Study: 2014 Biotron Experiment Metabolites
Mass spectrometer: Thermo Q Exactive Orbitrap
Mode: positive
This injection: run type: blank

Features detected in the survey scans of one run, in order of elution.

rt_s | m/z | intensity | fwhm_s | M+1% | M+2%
316 | 176.9808 | 3.0e5 | 277 | - | -
316 | 106.9637 | 8.3e4 | 251 | - | -
316 | 104.5239 | 9.7e4 | 2 | - | -
316 | 90.5134 | 7.7e4 | 235 | - | -
318 | 126.0552 | 9.2e4 | 5 | - | -
319 | 161.9697 | 3.9e5 | 289 | - | -
319 | 146.9582 | 7.1e4 | 208 | - | -
319 | 149.9796 | 4.6e4 | 204 | - | -
323 | 143.9653 | 8.5e4 | 227 | - | -
323 | 178.9699 | 6.0e4 | 255 | - | -
323 | 190.0023 | 2.5e5 | 303 | - | -
325 | 200.9474 | 2.0e5 | 282 | - | -
325 | 126.0552 | 9.2e4 | 8 | - | -
325 | 142.9662 | 9.2e4 | 237 | - | -
326 | 132.9986 | 7.0e4 | 266 | - | -
327 | 181.9511 | 3.8e5 | 129 | - | -
328 | 163.9405 | 3.7e5 | 135 | - | -
328 | 159.1494 | 5.9e4 | 336 | - | -
329 | 194.9814 | 6.2e4 | 184 | - | -
330 | 91.0397 | 1.8e5 | 11 | - | -
330 | 91.0282 | 1.0e5 | 13 | - | -
333 | 126.0552 | 9.6e4 | 3 | - | -
334 | 120.9666 | 1.0e5 | 258 | - | -
334 | 86.9934 | 4.9e4 | 235 | - | -
334 | 213.9226 | 4.7e4 | 84 | - | -
334 | 231.9335 | 7.4e4 | 110 | - | -
335 | 107.9511 | 1.1e5 | 163 | - | -
335 | 112.0399 | 6.1e4 | 22 | - | -
336 | 141.0184 | 5.3e4 | 289 | - | -
337 | 91.0282 | 1.3e5 | 7 | - | -
338 | 117.9352 | 4.5e4 | 126 | - | -
341 | 70.0133 | 1.9e5 | 13 | - | -
343 | 81.5213 | 1.7e5 | 7 | - | -
344 | 70.0133 | 2.9e5 | 5 | - | -
344 | 81.5213 | 2.8e5 | 3 | - | -
344 | 122.5476 | 1.1e5 | 2 | - | -
345 | 139.9636 | 1.5e5 | 321 | - | -
345 | 126.9901 | 9.1e4 | 300 | - | -
345 | 186.9812 | 3.1e5 | 330 | - | -
345 | 188.9786 | 5.1e4 | 312 | - | -
345 | 129.0204 | 4.0e4 | 27 | - | -
346 | 213.9789 | 4.2e4 | 25 | - | -
347 | 90.0204 | 6.2e4 | 20 | - | -
348 | 122.5477 | 3.9e5 | 2 | - | -
348 | 70.0133 | 3.8e5 | 4 | - | -
348 | 104.5239 | 2.2e5 | 1 | - | -
348 | 93.0160 | 1.5e5 | 4 | - | -
348 | 79.5203 | 9.7e4 | 25 | - | -
348 | 114.0303 | 5.7e4 | 121 | - | -
348 | 174.0875 | 4.4e4 | 85 | - | -
349 | 178.0093 | 5.1e4 | 46 | - | -
349 | 88.5256 | 1.0e5 | 18 | - | -
350 | 223.9883 | 2.4e5 | 577 | - | -
350 | 110.0092 | 5.7e4 | 35 | - | -
351 | 140.9619 | 5.7e4 | 320 | - | -
352 | 81.5213 | 4.0e5 | 1 | - | -
352 | 124.0154 | 4.9e5 | 37 | - | -
352 | 70.0133 | 3.5e5 | 2 | - | -
352 | 223.9633 | 1.0e5 | 58 | - | -
352 | 239.9354 | 6.1e4 | 224 | - | -
353 | 167.9774 | 5.1e5 | 80 | - | -
353 | 81.0151 | 4.0e4 | 28 | - | -
354 | 70.0133 | 3.7e5 | 3 | - | -
354 | 153.0329 | 4.3e4 | 58 | - | -
354 | 166.9812 | 4.9e4 | 52 | - | -
354 | 99.0144 | 3.9e4 | 5 | - | -
355 | 100.0304 | 4.2e4 | 17 | - | -
355 | 120.0241 | 3.3e5 | 49 | - | -
355 | 213.0184 | 1.4e5 | 62 | - | -
356 | 193.9301 | 4.5e4 | 331 | - | -
356 | 122.5476 | 4.5e5 | 1 | - | -
356 | 195.9685 | 1.9e5 | 51 | - | -
357 | 142.9781 | 5.7e4 | 47 | - | -
357 | 113.5291 | 4.9e4 | 18 | - | -
357 | 169.9738 | 4.4e4 | 59 | - | -
358 | 148.0186 | 2.2e5 | 64 | - | -
358 | 164.0299 | 6.7e4 | 53 | - | -
358 | 112.0399 | 5.0e4 | 3 | - | -
358 | 236.9386 | 4.5e4 | 45 | - | -
358 | 181.9886 | 7.6e4 | 138 | - | -
358 | 126.9724 | 4.4e4 | 76 | - | -
359 | 137.9871 | 2.8e5 | 74 | - | -
359 | 100.5298 | 4.7e4 | 34 | - | -
359 | 204.9670 | 1.1e5 | 83 | - | -
360 | 132.0038 | 3.4e5 | 160 | - | -
360 | 151.0178 | 5.1e4 | 49 | - | -
360 | 90.5358 | 4.0e4 | 9 | - | -
360 | 100.0335 | 4.0e5 | 61 | - | -
360 | 70.0132 | 3.7e5 | 9 | - | -
360 | 108.5370 | 2.1e5 | 1 | - | -
360 | 101.5283 | 1.4e5 | 63 | - | -
360 | 128.0067 | 7.2e4 | 15 | - | -
360 | 241.9737 | 5.1e4 | 37 | - | -
360 | 238.0040 | 4.2e4 | 50 | - | -
361 | 138.9864 | 2.6e5 | 70 | - | -
362 | 140.9822 | 2.5e5 | 64 | - | -
362 | 99.0144 | 9.4e4 | 7 | - | -
362 | 176.0135 | 1.9e5 | 64 | - | -
362 | 139.0504 | 4.3e4 | 5 | - | -
362 | 217.9595 | 1.3e5 | 50 | - | -
362 | 174.9767 | 4.1e4 | 58 | - | -
363 | 128.9512 | 4.1e4 | 115 | - | -
363 | 172.0186 | 4.9e4 | 40 | - | -
363 | 116.0024 | 7.2e4 | 80 | - | -
364 | 253.9253 | 4.5e4 | 52 | - | -
364 | 140.9858 | 5.7e4 | 55 | - | -
365 | 151.0354 | 2.9e5 | 315 | - | -
365 | 110.5223 | 8.9e4 | 5 | - | -
365 | 139.0504 | 3.9e4 | 3 | - | -
365 | 130.0083 | 2.4e5 | 79 | - | -
365 | 183.9892 | 1.7e5 | 58 | - | -
365 | 271.9166 | 5.3e4 | 56 | - | -
365 | 159.9620 | 4.2e4 | 41 | - | -
366 | 113.9642 | 5.1e5 | 87 | - | -
366 | 224.1282 | 4.8e4 | 10 | - | -
366 | 112.0398 | 5.0e4 | 12 | - | -
367 | 131.9746 | 1.6e5 | 70 | - | -
367 | 82.0228 | 5.1e4 | 17 | - | -
367 | 91.5245 | 6.6e4 | 76 | - | -
368 | 126.9898 | 7.1e4 | 5 | - | -
368 | 165.9822 | 6.2e4 | 60 | - | -
368 | 89.5073 | 1.5e5 | 6 | - | -
368 | 108.5182 | 5.8e4 | 51 | - | -
369 | 110.5223 | 1.1e5 | 4 | - | -
369 | 207.9854 | 4.6e4 | 53 | - | -
369 | 70.0132 | 3.6e5 | 2 | - | -
369 | 238.9278 | 4.5e4 | 82 | - | -
369 | 143.9748 | 4.3e4 | 43 | - | -
369 | 199.9962 | 2.8e5 | 94 | - | -
369 | 279.9248 | 1.0e5 | 49 | - | -
369 | 251.9294 | 7.1e4 | 55 | - | -
369 | 198.0010 | 6.2e4 | 68 | - | -
369 | 111.5224 | 4.3e4 | 12 | - | -
370 | 123.0556 | 4.2e4 | 10 | - | -
371 | 110.5223 | 1.6e5 | 2 | - | -
371 | 129.9795 | 6.6e4 | 349 | - | -
372 | 158.0031 | 4.8e5 | 86 | - | -
372 | 180.9901 | 2.6e5 | 53 | - | -
372 | 201.9857 | 6.4e4 | 105 | - | -
372 | 209.9811 | 4.3e4 | 64 | - | -
372 | 163.1230 | 5.7e4 | 10 | - | -
372 | 115.9646 | 4.3e4 | 42 | - | -
373 | 91.0282 | 5.3e5 | 99 | - | -
373 | 89.5072 | 2.1e5 | 5 | - | -
373 | 119.0015 | 1.9e5 | 49 | - | -
373 | 82.0228 | 7.8e4 | 9 | - | -
373 | 70.0132 | 3.9e5 | 5 | - | -
373 | 82.5379 | 3.1e5 | 84 | - | -
373 | 132.1023 | 4.2e4 | 45 | - | -
374 | 123.0491 | 1.6e5 | 2 | - | -
374 | 219.9486 | 4.8e4 | 50 | - | -
375 | 172.9566 | 1.2e5 | 123 | - | -
376 | 112.0393 | 4.0e4 | 2 | - | -
376 | 193.9891 | 1.9e5 | 130 | - | -
377 | 315.8577 | 5.3e4 | 13 | - | -
377 | 130.9667 | 1.6e5 | 107 | - | -
378 | 70.0132 | 3.8e5 | 4 | - | -
378 | 126.9900 | 7.5e4 | 12 | - | -
378 | 139.0505 | 5.5e4 | 26 | - | -
378 | 156.9663 | 1.0e5 | 108 | - | -
378 | 83.5366 | 5.0e4 | 58 | - | -
378 | 112.0394 | 4.2e4 | 4 | - | -
379 | 155.9872 | 6.9e4 | 26 | - | -
380 | 84.0816 | 9.3e4 | 61 | - | -
380 | 174.9535 | 4.0e4 | 109 | - | -
381 | 73.0657 | 1.4e5 | 8 | - | -
382 | 70.0132 | 3.6e5 | 4 | - | -
382 | 92.5230 | 2.0e5 | 140 | - | -
382 | 82.0229 | 8.6e4 | 3 | - | -
382 | 146.9819 | 4.8e4 | 28 | - | -
382 | 99.5129 | 3.2e5 | 87 | - | -
383 | 127.0867 | 3.9e4 | 3 | - | -
384 | 110.5224 | 2.9e5 | 17 | - | -
386 | 100.5107 | 1.4e5 | 75 | - | -
386 | 240.9753 | 4.2e4 | 65 | - | -
386 | 82.0228 | 7.7e4 | 4 | - | -
386 | 196.1547 | 6.1e4 | 19 | - | -
386 | 113.0362 | 5.8e4 | 11 | - | -
386 | 173.0785 | 1.3e5 | 19 | - | -
386 | 123.0555 | 4.7e4 | 5 | - | -
386 | 114.1030 | 4.1e4 | 35 | - | -
387 | 118.0502 | 4.5e4 | 8 | - | -
387 | 70.0132 | 3.6e5 | 3 | - | -
387 | 99.0143 | 1.9e5 | 96 | - | -
387 | 234.9566 | 9.3e4 | 170 | - | -
387 | 100.0294 | 1.0e5 | 90 | - | -
387 | 82.0226 | 7.7e4 | 1 | - | -
387 | 126.9899 | 6.3e4 | 33 | - | -
388 | 123.0556 | 4.3e4 | 18 | - | -
388 | 98.0143 | 1.3e5 | 119 | - | -
388 | 176.1395 | 1.0e5 | 39 | - | -
389 | 89.5073 | 3.6e5 | 13 | - | -
389 | 113.0362 | 5.5e4 | 3 | - | -
390 | 103.0377 | 4.3e4 | 24 | - | -
390 | 184.9611 | 4.3e4 | 90 | - | -
390 | 708.6799 | 4.2e4 | 2 | - | -
391 | 110.5224 | 3.2e5 | 4 | - | -
391 | 124.0374 | 1.1e5 | 34 | - | -
391 | 144.1134 | 4.8e4 | 23 | - | -
391 | 121.9715 | 4.7e4 | 111 | - | -
391 | 79.0186 | 5.2e5 | 30 | - | -
391 | 102.0071 | 5.4e4 | 16 | - | -
391 | 113.0362 | 7.0e4 | 2 | - | -
392 | 91.0252 | 1.0e5 | 100 | - | -
392 | 112.5201 | 4.0e4 | 6 | - | -
393 | 127.0869 | 4.7e4 | 12 | - | -
393 | 70.0132 | 3.6e5 | 5 | - | -
393 | 110.5223 | 3.3e5 | 2 | - | -
393 | 108.0813 | 6.0e4 | 41 | - | -
394 | 70.0131 | 2.9e5 | 2 | - | -
394 | 113.0361 | 8.0e4 | 3 | - | -
395 | 102.0081 | 4.9e4 | 5 | - | -
395 | 110.5223 | 3.4e5 | 2 | - | -
395 | 97.5151 | 2.1e5 | 124 | - | -
395 | 112.5197 | 4.6e4 | 6 | - | -
396 | 113.0362 | 7.3e4 | 3 | - | -
396 | 102.0616 | 7.2e4 | 8 | - | -
396 | 102.1283 | 9.0e4 | 43 | - | -
397 | 70.0132 | 3.2e5 | 3 | - | -
397 | 102.0067 | 6.2e4 | 5 | - | -
398 | 89.5073 | 4.6e5 | 5 | - | -
398 | 204.0870 | 4.3e5 | 11 | 10 | -
399 | 108.5370 | 1.6e5 | 1 | - | -
399 | 113.0362 | 1.5e5 | 3 | - | -
399 | 120.0449 | 9.6e4 | 2 | - | -
399 | 186.0763 | 1.1e5 | 23 | - | -
399 | 167.4953 | 9.6e4 | 62 | - | -
399 | 159.9651 | 4.3e4 | 89 | - | -
399 | 118.0501 | 3.9e4 | 5 | - | -
400 | 70.0132 | 3.1e5 | 4 | - | -
400 | 102.0233 | 9.1e4 | 14 | - | -
400 | 89.5072 | 4.8e5 | 5 | - | -
400 | 110.5223 | 4.2e5 | 4 | - | -
401 | 112.5201 | 4.7e4 | 5 | - | -
402 | 143.0397 | 4.3e5 | 125 | - | -
402 | 227.9830 | 3.3e5 | 157 | - | -
402 | 224.0118 | 2.6e5 | 273 | - | -
402 | 199.0295 | 2.0e5 | 78 | - | -
402 | 171.0345 | 1.3e5 | 94 | - | -
402 | 162.0022 | 1.3e5 | 102 | - | -
402 | 197.9929 | 1.2e5 | 148 | - | -
402 | 226.0687 | 1.1e5 | 10 | - | -
402 | 183.0044 | 1.0e5 | 94 | - | -
402 | 191.9928 | 5.1e4 | 76 | - | -
402 | 110.5223 | 4.2e5 | 2 | - | -
403 | 232.1182 | 3.3e5 | 4 | 12 | -
403 | 413.2666 | 4.8e4 | 7 | - | -
404 | 164.0018 | 5.7e4 | 90 | - | -
404 | 110.5224 | 4.3e5 | 3 | - | -
404 | 82.0229 | 1.2e5 | 18 | - | -
404 | 272.1106 | 4.1e4 | 6 | - | -
404 | 89.5072 | 4.9e5 | 3 | - | -
404 | 254.1001 | 4.4e4 | 13 | - | -
405 | 126.0554 | 1.4e5 | 172 | - | -
405 | 77.9993 | 9.3e4 | 53 | - | -
406 | 112.5201 | 5.4e4 | 2 | - | -
406 | 196.0945 | 4.9e4 | 23 | - | -
406 | 90.0089 | 4.5e4 | 14 | - | -
407 | 216.0996 | 2.0e5 | 17 | - | -
407 | 123.0809 | 1.4e5 | 38 | - | -
407 | 161.0030 | 1.4e5 | 115 | - | -
407 | 214.1075 | 4.0e4 | 29 | - | -
407 | 118.0500 | 4.7e4 | 4 | - | -
408 | 113.0362 | 9.2e4 | 9 | - | -
409 | 83.0693 | 4.0e4 | 23 | - | -
409 | 189.9970 | 6.5e4 | 124 | - | -
409 | 112.5200 | 6.0e4 | 4 | - | -
410 | 112.5199 | 4.8e4 | 3 | - | -
410 | 110.5224 | 5.3e5 | 6 | - | -
410 | 70.0132 | 3.5e5 | 11 | - | -
410 | 192.9903 | 5.7e4 | 81 | - | -
410 | 130.5337 | 4.3e4 | 3 | - | -
411 | 165.1138 | 9.0e4 | 17 | - | -
411 | 140.1071 | 7.1e4 | 29 | - | -
411 | 167.9987 | 6.8e4 | 150 | - | -
411 | 166.1229 | 6.8e4 | 17 | - | -
411 | 168.0658 | 4.3e4 | 76 | - | -
412 | 247.1666 | 7.0e4 | 11 | - | -
412 | 240.1807 | 3.1e5 | 11 | 12 | -
412 | 102.0130 | 4.1e4 | 4 | - | -
413 | 195.1231 | 2.3e5 | 12 | - | -
413 | 110.5224 | 5.1e5 | 2 | - | -
414 | 102.0069 | 9.4e4 | 15 | - | -
415 | 126.9898 | 5.0e4 | 3 | - | -
416 | 110.5223 | 4.9e5 | 2 | - | -
416 | 90.5074 | 9.6e4 | 3 | - | -
417 | 210.1127 | 1.5e5 | 19 | - | -
417 | 70.0132 | 3.1e5 | 6 | - | -
419 | 112.5202 | 6.6e4 | 8 | - | -
419 | 144.1022 | 4.9e4 | 28 | - | -
420 | 169.9979 | 5.8e4 | 76 | - | -
422 | 176.1395 | 1.0e5 | 43 | - | -
422 | 90.5073 | 1.1e5 | 3 | - | -
422 | 102.0456 | 9.3e4 | 18 | - | -
422 | 166.0837 | 6.0e4 | 10 | - | -
423 | 188.9978 | 7.2e4 | 101 | - | -
423 | 112.5201 | 5.1e4 | 4 | - | -
423 | 126.9898 | 5.4e4 | 6 | - | -
423 | 163.9980 | 1.1e5 | 113 | - | -
425 | 112.5201 | 5.3e4 | 2 | - | -
426 | 70.0132 | 3.1e5 | 7 | - | -
426 | 126.1282 | 1.5e5 | 35 | - | -
426 | 164.9941 | 2.2e5 | 140 | - | -
426 | 111.0921 | 1.2e5 | 35 | - | -
426 | 235.9624 | 8.6e4 | 162 | - | -
426 | 233.9665 | 8.0e4 | 184 | - | -
426 | 156.9908 | 6.6e4 | 156 | - | -
427 | 127.0867 | 4.6e4 | 2 | - | -
427 | 264.9899 | 4.1e4 | 106 | - | -
427 | 90.5075 | 1.1e5 | 4 | - | -
427 | 115.0871 | 5.9e4 | 38 | - | -
427 | 126.9898 | 4.4e4 | 3 | - | -
428 | 110.0086 | 4.0e4 | 28 | - | -
429 | 90.5074 | 1.2e5 | 5 | - | -
429 | 152.1283 | 3.4e5 | 24 | - | -
429 | 130.0865 | 1.1e5 | 30 | - | -
430 | 89.0604 | 1.9e5 | 20 | - | -
430 | 117.0915 | 1.8e5 | 22 | - | -
430 | 73.0657 | 7.4e4 | 14 | - | -
430 | 123.0491 | 3.8e5 | 8 | - | -
430 | 116.5470 | 9.3e4 | 24 | - | -
430 | 219.0540 | 4.6e4 | 15 | - | -
430 | 127.0866 | 4.2e4 | 4 | - | -
430 | 138.1028 | 3.9e4 | 49 | - | -
430 | 128.0549 | 2.2e5 | 19 | - | -
430 | 94.5474 | 7.9e4 | 5 | - | -
431 | 136.1051 | 2.0e5 | 19 | - | -
431 | 208.1333 | 1.8e5 | 9 | 15 | -
431 | 102.0232 | 1.0e5 | 12 | - | -
431 | 112.5202 | 5.6e4 | 6 | - | -
431 | 126.9896 | 5.2e4 | 4 | - | -
431 | 256.1757 | 4.0e5 | 4 | 9 | -
432 | 102.0071 | 1.2e5 | 8 | - | -
432 | 211.0942 | 3.9e4 | 23 | - | -
432 | 104.0089 | 8.0e4 | 170 | - | -
433 | 70.0132 | 2.9e5 | 9 | - | -
433 | 126.9898 | 4.3e4 | 2 | - | -
433 | 143.1070 | 1.8e5 | 29 | - | -
433 | 178.1227 | 1.5e5 | 21 | - | -
433 | 122.0969 | 8.3e4 | 27 | - | -
433 | 112.5200 | 6.2e4 | 3 | - | -
433 | 214.0037 | 5.1e4 | 84 | - | -
433 | 127.0868 | 4.7e4 | 3 | - | -
434 | 183.0991 | 1.6e5 | 17 | - | -
434 | 90.0089 | 5.1e4 | 9 | - | -
435 | 109.9962 | 4.1e4 | 11 | - | -
435 | 130.0654 | 1.6e5 | 12 | - | -
435 | 90.5074 | 1.2e5 | 2 | - | -
435 | 158.4898 | 8.9e4 | 52 | - | -
435 | 112.5201 | 6.1e4 | 2 | - | -
436 | 123.0554 | 4.7e4 | 4 | - | -
438 | 134.0366 | 4.7e4 | 27 | - | -
438 | 275.1102 | 4.0e4 | 10 | - | -
439 | 90.5074 | 1.2e5 | 5 | - | -
440 | 90.0089 | 5.4e4 | 2 | - | -
440 | 118.0503 | 4.0e4 | 96 | - | -
440 | 210.1101 | 1.3e5 | 10 | - | -
440 | 116.5246 | 4.0e4 | 15 | - | -
441 | 90.5074 | 1.0e5 | 1 | - | -
441 | 170.1178 | 5.2e4 | 12 | - | -
441 | 70.0132 | 2.8e5 | 9 | - | -
443 | 181.0089 | 5.3e4 | 144 | - | -
443 | 94.5461 | 1.2e5 | 17 | - | -
443 | 83.0409 | 4.2e4 | 9 | - | -
443 | 166.9907 | 4.0e4 | 19 | - | -
444 | 102.0458 | 1.3e5 | 30 | - | -
445 | 123.0553 | 4.5e4 | 7 | - | -
445 | 112.5202 | 6.3e4 | 18 | - | -
446 | 222.1101 | 5.0e4 | 16 | - | -
446 | 260.9244 | 3.9e4 | 85 | - | -
447 | 328.2327 | 4.5e5 | 3 | 13 | -
447 | 283.1754 | 2.5e5 | 4 | 17 | -
447 | 109.9961 | 4.5e4 | 5 | - | -
447 | 90.0089 | 5.1e4 | 5 | - | -
448 | 218.9844 | 2.8e5 | 246 | - | -
448 | 111.0557 | 7.2e4 | 55 | - | -
448 | 200.9914 | 7.0e4 | 77 | - | -
448 | 123.0492 | 4.7e5 | 5 | 5 | -
450 | 224.1257 | 3.9e4 | 10 | - | -
450 | 102.0134 | 4.4e4 | 1 | - | -
450 | 115.0952 | 1.1e5 | 643 | - | -
451 | 225.1100 | 1.4e5 | 15 | - | -
451 | 127.0868 | 4.5e4 | 8 | - | -
451 | 126.9898 | 4.4e4 | 5 | - | -
452 | 123.0491 | 5.2e5 | 4 | - | -
452 | 90.0088 | 4.1e4 | 2 | - | -
452 | 163.4912 | 5.5e4 | 47 | - | -
452 | 99.0112 | 4.1e4 | 44 | - | -
453 | 70.0132 | 2.7e5 | 5 | - | -
453 | 231.1703 | 5.9e4 | 12 | - | -
453 | 192.1386 | 1.8e5 | 13 | - | -
453 | 208.0947 | 1.2e5 | 13 | - | -
453 | 179.0031 | 9.4e4 | 90 | - | -
453 | 124.0397 | 9.0e4 | 5 | - | -
453 | 319.1363 | 4.8e4 | 3 | - | -
453 | 186.1127 | 4.6e4 | 15 | - | -
453 | 326.6805 | 3.9e4 | 5 | - | -
454 | 165.9943 | 5.2e4 | 122 | - | -
454 | 104.5325 | 7.3e4 | 5 | - | -
455 | 90.0087 | 4.9e4 | 3 | - | -
